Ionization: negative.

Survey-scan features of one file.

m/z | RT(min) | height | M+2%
449.025 | 3.39 | 2.7e3 | -
447.688 | 3.39 | 1.8e3 | -
815.152 | 3.39 | 1.0e3 | 25
447.548 | 3.39 | 9.7e2 | -
895.111 | 3.39 | 8.6e2 | 29
450.044 | 3.39 | 4.8e2 | -
479.043 | 3.39 | 3.2e2 | 16
388.073 | 3.39 | 2.1e2 | -
259.012 | 3.39 | 1.8e2 | -
1024.168 | 3.39 | 1.8e2 | -
290.983 | 3.39 | 1.7e2 | -
1397.091 | 3.39 | 1.6e2 | 79
463.052 | 3.39 | 1.4e2 | -
241.003 | 3.39 | 1.2e2 | -
948.022 | 3.40 | 4.5e2 | 32
917.095 | 3.40 | 1.8e2 | -
919.077 | 3.40 | 1.6e2 | 28
933.063 | 3.40 | 1.4e2 | 42
463.047 | 3.40 | 1.4e2 | -
1396.083 | 3.40 | 1.0e2 | -
545.973 | 3.42 | 1.4e2 | -
552.088 | 3.42 | 1.7e2 | -
137.021 | 3.43 | 2.4e2 | -
223.056 | 3.44 | 8.9e2 | -
385.110 | 3.44 | 3.3e2 | -
771.227 | 3.44 | 1.6e2 | -
224.063 | 3.44 | 1.1e2 | -
436.039 | 3.46 | 1.0e2 | -
901.256 | 3.48 | 1.7e2 | -
388.071 | 3.51 | 2.8e2 | -
448.061 | 3.53 | 1.8e2 | -
446.114 | 3.53 | 2.9e2 | -
277.116 | 3.55 | 9.6e1 | -
755.203 | 3.56 | 1.9e2 | -
521.201 | 3.68 | 1.7e2 | -
683.246 | 3.68 | 1.1e2 | -
247.060 | 3.69 | 1.7e2 | -
351.117 | 3.71 | 1.8e2 | -
771.194 | 3.74 | 8.1e2 | 11
838.128 | 3.74 | 2.1e2 | -
1133.306 | 3.74 | 2.0e2 | 24
839.133 | 3.74 | 1.8e2 | -
223.061 | 3.74 | 1.5e2 | -
775.186 | 3.74 | 1.2e2 | -
792.121 | 3.74 | 9.8e1 | -
739.198 | 3.75 | 6.6e3 | 8
1085.297 | 3.75 | 6.7e2 | -
443.997 | 3.75 | 1.6e2 | -
1175.278 | 3.77 | 2.9e2 | -
437.065 | 3.78 | 3.1e2 | -
893.099 | 3.78 | 1.3e2 | -
1176.264 | 3.78 | 1.0e2 | -
435.063 | 3.79 | 2.2e3 | -
436.051 | 3.79 | 2.1e3 | -
922.040 | 3.79 | 3.4e2 | -
434.683 | 3.79 | 2.5e2 | -
532.979 | 3.79 | 2.4e2 | -
438.061 | 3.79 | 1.7e2 | -
924.043 | 3.79 | 1.4e2 | -
434.553 | 3.79 | 1.4e2 | -
514.019 | 3.79 | 1.4e2 | -
907.086 | 3.79 | 1.1e2 | -
422.052 | 3.80 | 1.3e3 | -
450.055 | 3.80 | 6.5e2 | 20
423.061 | 3.80 | 2.8e2 | -
424.057 | 3.80 | 1.8e2 | -
552.183 | 3.82 | 1.6e2 | -
811.298 | 3.82 | 1.2e2 | -
822.166 | 3.82 | 1.0e2 | -
310.092 | 3.82 | 1.0e2 | -
385.087 | 3.83 | 4.8e3 | -
387.119 | 3.83 | 4.3e2 | 21
190.024 | 3.83 | 4.2e2 | -
421.088 | 3.83 | 2.1e2 | -
1596.398 | 3.83 | 1.4e2 | -
295.083 | 3.83 | 1.3e2 | -
870.158 | 3.83 | 1.1e2 | -
1208.280 | 3.83 | 9.8e1 | -
205.041 | 3.84 | 1.6e3 | -
824.144 | 3.84 | 8.4e2 | 17
247.058 | 3.84 | 7.6e2 | -
1210.268 | 3.84 | 7.2e2 | -
871.156 | 3.84 | 4.3e2 | -
769.216 | 3.84 | 3.3e2 | -
772.233 | 3.84 | 3.3e2 | -
206.054 | 3.84 | 3.3e2 | -
265.072 | 3.84 | 3.2e2 | -
325.092 | 3.84 | 2.9e2 | -
164.045 | 3.84 | 2.5e2 | -
1157.354 | 3.84 | 2.4e2 | -
224.065 | 3.84 | 2.4e2 | -
607.162 | 3.84 | 1.5e2 | -
248.065 | 3.84 | 1.4e2 | -
427.100 | 3.84 | 1.3e2 | -
483.085 | 3.84 | 1.2e2 | -
860.127 | 3.84 | 9.8e1 | -
551.172 | 3.85 | 6.3e2 | -
221.078 | 3.85 | 1.1e2 | -
530.034 | 3.86 | 3.5e2 | 18
477.188 | 3.86 | 1.2e2 | -
468.147 | 3.87 | 3.2e2 | -
431.191 | 3.87 | 2.1e2 | -
593.146 | 3.87 | 1.8e2 | -
717.124 | 3.87 | 9.9e1 | -
232.070 | 3.88 | 3.5e2 | -
233.067 | 3.88 | 2.5e2 | -
478.048 | 3.92 | 2.6e3 | -
479.055 | 3.92 | 2.1e3 | -
873.159 | 3.92 | 7.7e2 | -
509.052 | 3.92 | 3.9e2 | -
875.170 | 3.92 | 3.8e2 | -
861.164 | 3.92 | 3.5e2 | 25
955.131 | 3.92 | 2.8e2 | -
480.067 | 3.92 | 2.8e2 | -
575.980 | 3.92 | 2.5e2 | -
711.101 | 3.92 | 1.8e2 | 21
1009.051 | 3.92 | 1.3e2 | 47
977.117 | 3.92 | 1.3e2 | -
979.099 | 3.92 | 1.1e2 | -
493.058 | 3.92 | 3.3e2 | -
481.058 | 3.93 | 2.9e2 | -
506.119 | 3.94 | 2.7e2 | -
551.172 | 3.95 | 2.4e2 | -
389.121 | 3.96 | 3.8e2 | -
577.151 | 3.97 | 2.1e2 | -
223.059 | 3.97 | 6.4e2 | -
386.114 | 3.97 | 6.2e2 | -
247.060 | 3.97 | 2.9e2 | -
484.030 | 3.97 | 2.1e2 | -
387.123 | 3.97 | 1.5e2 | -
190.026 | 3.97 | 1.4e2 | -
1233.275 | 3.97 | 1.3e2 | -
855.140 | 3.97 | 1.3e2 | -
164.047 | 3.97 | 1.0e2 | -
265.071 | 3.97 | 9.9e1 | -
826.159 | 3.97 | 9.6e1 | -
755.187 | 3.98 | 9.0e3 | -
205.046 | 3.98 | 7.1e2 | -
609.144 | 3.98 | 3.4e2 | -
853.167 | 3.98 | 2.5e2 | -
854.148 | 3.98 | 1.8e2 | -
1194.239 | 3.98 | 1.6e2 | -
1511.430 | 3.98 | 1.2e2 | -
519.184 | 3.99 | 2.1e2 | -
681.236 | 3.99 | 1.8e2 | -
808.115 | 3.99 | 1.6e2 | -
667.183 | 4.01 | 1.5e2 | -
431.189 | 4.02 | 6.4e2 | 16
421.163 | 4.02 | 1.2e2 | -
352.103 | 4.03 | 2.0e2 | -
484.097 | 4.03 | 1.6e2 | -
386.187 | 4.03 | 1.2e2 | -
369.077 | 4.03 | 9.8e2 | -
370.085 | 4.03 | 2.1e2 | -
975.366 | 4.04 | 3.1e2 | -
991.363 | 4.04 | 9.7e1 | -
339.110 | 4.05 | 1.3e2 | -
193.052 | 4.05 | 1.2e2 | -
785.210 | 4.07 | 1.1e2 | -
755.201 | 4.11 | 4.0e2 | -
533.164 | 4.12 | 1.9e2 | -
551.170 | 4.13 | 1.5e2 | -
1341.336 | 4.15 | 2.2e2 | 30
825.246 | 4.15 | 1.5e2 | -
648.159 | 4.16 | 1.9e2 | -
460.130 | 4.16 | 1.5e2 | -
369.079 | 4.17 | 4.7e2 | -
352.102 | 4.17 | 2.8e2 | -
756.209 | 4.19 | 1.3e2 | -
513.206 | 4.20 | 2.1e2 | -
389.125 | 4.25 | 1.1e2 | -
662.204 | 4.25 | 9.5e1 | -
518.162 | 4.25 | 1.1e2 | -
693.069 | 4.25 | 9.6e1 | -
593.140 | 4.26 | 3.7e3 | -
594.151 | 4.26 | 1.2e3 | -
402.083 | 4.26 | 1.2e3 | -
322.092 | 4.26 | 2.0e2 | -
692.071 | 4.26 | 1.0e2 | -
403.092 | 4.27 | 2.4e2 | -
696.155 | 4.28 | 2.6e2 | -
915.277 | 4.28 | 2.4e2 | -
235.116 | 4.28 | 2.3e2 | -
667.201 | 4.28 | 9.5e1 | -
235.118 | 4.29 | 2.2e2 | -
420.036 | 4.29 | 2.2e2 | -
581.185 | 4.32 | 1.5e2 | -
518.164 | 4.33 | 1.2e2 | -
753.218 | 4.36 | 6.0e2 | 15
591.170 | 4.36 | 1.3e2 | -
385.184 | 4.39 | 3.3e2 | -
530.113 | 4.39 | 1.6e2 | -
431.192 | 4.39 | 1.3e2 | -
402.084 | 4.40 | 1.2e3 | -
403.092 | 4.40 | 2.2e2 | -
404.088 | 4.40 | 1.6e2 | -
329.137 | 4.43 | 1.2e2 | -
739.207 | 4.44 | 3.4e2 | 13
521.196 | 4.45 | 1.2e2 | -
797.321 | 4.47 | 6.4e2 | 14
